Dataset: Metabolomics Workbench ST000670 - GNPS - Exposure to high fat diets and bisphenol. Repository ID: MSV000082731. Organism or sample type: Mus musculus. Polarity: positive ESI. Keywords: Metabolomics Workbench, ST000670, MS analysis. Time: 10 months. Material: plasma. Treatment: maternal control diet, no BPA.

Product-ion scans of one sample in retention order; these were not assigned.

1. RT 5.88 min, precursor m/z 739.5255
503.499 12; 542.488 49; 543.491 248; 598.492 23; 627.532 20
666.476 25; 666.497 17; 667.485 355; 681.473 17; 717.592 53
724.234 12; 725.571 18; 726.559 1000; 727.558 27; 739.524 105

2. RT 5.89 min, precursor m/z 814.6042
146.980 11; 184.072 116; 573.489 35; 595.469 106; 704.578 13
719.466 76; 725.580 15; 726.564 11; 756.551 1000; 778.533 687
814.613 133

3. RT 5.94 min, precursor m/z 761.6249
184.072 279; 185.074 13; 502.495 11; 542.489 349; 666.480 458
703.572 771; 725.554 1000; 726.555 16

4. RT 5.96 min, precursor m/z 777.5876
124.999 6; 184.072 320; 185.075 6; 489.244 5; 542.488 30
543.492 31; 595.469 5; 616.185 9; 645.482 57; 646.491 35
666.482 61; 667.486 41; 668.476 8; 703.568 6; 725.554 222
725.598 9; 726.560 219; 727.561 41; 756.553 55; 769.473 40
770.482 30; 771.491 7; 775.065 8; 777.585 1000

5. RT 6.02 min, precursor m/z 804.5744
146.981 74; 599.501 169; 621.485 884; 745.479 1000; 788.578 41
801.973 52

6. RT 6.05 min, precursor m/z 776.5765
184.073 343; 604.534 27; 725.557 27; 744.552 924; 776.577 1000

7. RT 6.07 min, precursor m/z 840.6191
184.073 319; 502.325 11; 520.338 10; 782.568 1000; 840.620 209

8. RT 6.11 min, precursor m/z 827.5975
184.073 149; 611.487 12; 644.540 89; 645.476 14; 735.435 13
735.488 11; 766.519 12; 768.532 74; 769.471 17; 791.596 13
794.565 1000; 804.539 14; 805.559 15; 827.599 763

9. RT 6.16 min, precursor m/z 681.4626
119.085 1000; 133.065 63; 440.229 114; 561.387 171; 621.300 135

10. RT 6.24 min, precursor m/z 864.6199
184.073 120; 806.568 1000; 832.584 167; 850.250 22; 864.621 194

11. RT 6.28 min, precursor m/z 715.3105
184.073 601; 574.488 1000

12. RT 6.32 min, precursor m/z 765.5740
253.252 15; 327.288 12; 579.535 765; 580.538 1000; 623.504 92
624.506 320; 748.550 48

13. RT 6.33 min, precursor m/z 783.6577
86.098 21; 125.000 51; 184.073 1000; 184.961 38; 185.076 311
496.338 14; 497.343 18; 781.065 117

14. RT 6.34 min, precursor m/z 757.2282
184.073 242; 253.249 16; 579.531 1000; 751.538 35

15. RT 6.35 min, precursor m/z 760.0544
86.098 19; 125.000 48; 184.073 1000; 185.076 242; 186.077 40
757.135 30; 758.139 19

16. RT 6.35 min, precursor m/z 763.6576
125.000 51; 184.073 1000; 185.075 273; 186.077 78; 187.077 13
496.335 12; 497.342 14; 576.499 12; 579.528 19; 759.569 331
760.572 404

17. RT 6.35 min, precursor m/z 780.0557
146.981 12; 184.073 45; 253.253 16; 327.290 20; 575.502 17
579.534 1000; 597.485 79; 721.476 114; 751.550 10; 758.568 40
759.571 57; 760.576 29

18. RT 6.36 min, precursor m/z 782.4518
86.097 26; 124.999 60; 184.073 1000; 184.850 26; 184.863 17
184.960 60; 185.066 25; 185.166 22; 496.338 42; 526.326 22
579.531 20; 597.483 20; 721.477 23; 780.063 158; 780.549 94

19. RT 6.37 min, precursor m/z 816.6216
184.073 363; 621.475 11; 622.492 31; 746.474 34; 756.159 12
758.568 1000; 759.573 19; 783.570 19; 784.575 52; 792.589 59
805.554 146; 805.621 701; 806.561 12; 808.584 35; 809.594 26
816.618 249

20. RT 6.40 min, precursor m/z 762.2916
184.073 1000; 185.076 440; 186.077 388; 187.081 79; 758.568 30
759.572 43

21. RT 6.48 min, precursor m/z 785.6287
86.097 16; 125.000 41; 184.074 1000; 185.076 298; 523.358 15
599.504 19; 783.071 106

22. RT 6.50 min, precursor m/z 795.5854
184.073 115; 185.076 21; 186.077 15; 579.535 1000; 623.499 25
747.492 29; 778.559 141; 780.552 11; 782.565 11; 784.585 207
785.586 71; 786.594 20; 787.594 563; 795.584 120

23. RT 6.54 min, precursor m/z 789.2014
184.073 301; 185.076 86; 186.076 45; 648.504 11; 731.605 20
758.561 17; 784.586 16; 785.589 28; 786.589 1000

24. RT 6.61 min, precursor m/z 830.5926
184.073 81; 625.520 91; 647.502 922; 771.494 1000; 772.585 125
792.590 416; 827.906 38

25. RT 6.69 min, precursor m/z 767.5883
125.000 20; 184.073 1000; 185.076 83; 625.518 66; 626.522 892
734.569 630

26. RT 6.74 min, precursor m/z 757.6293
124.999 18; 146.981 63; 184.073 1000; 551.504 24; 552.505 110
573.484 51; 574.488 215; 601.518 49; 697.476 49; 698.481 373
734.566 44; 735.569 25; 739.609 24; 742.573 552; 755.128 19

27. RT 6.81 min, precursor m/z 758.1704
184.074 1000; 744.590 683; 756.149 32

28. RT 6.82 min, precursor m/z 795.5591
184.073 1000; 185.076 98; 793.066 31

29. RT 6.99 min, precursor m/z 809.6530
146.981 38; 184.073 1000; 603.534 30; 604.538 54; 625.515 115
626.521 237; 649.517 29; 749.510 131; 750.513 336; 773.508 33
786.600 234; 787.603 93; 808.001 20

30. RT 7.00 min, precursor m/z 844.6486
184.073 127; 649.518 40; 773.512 45; 786.602 1000; 832.583 236
844.655 188
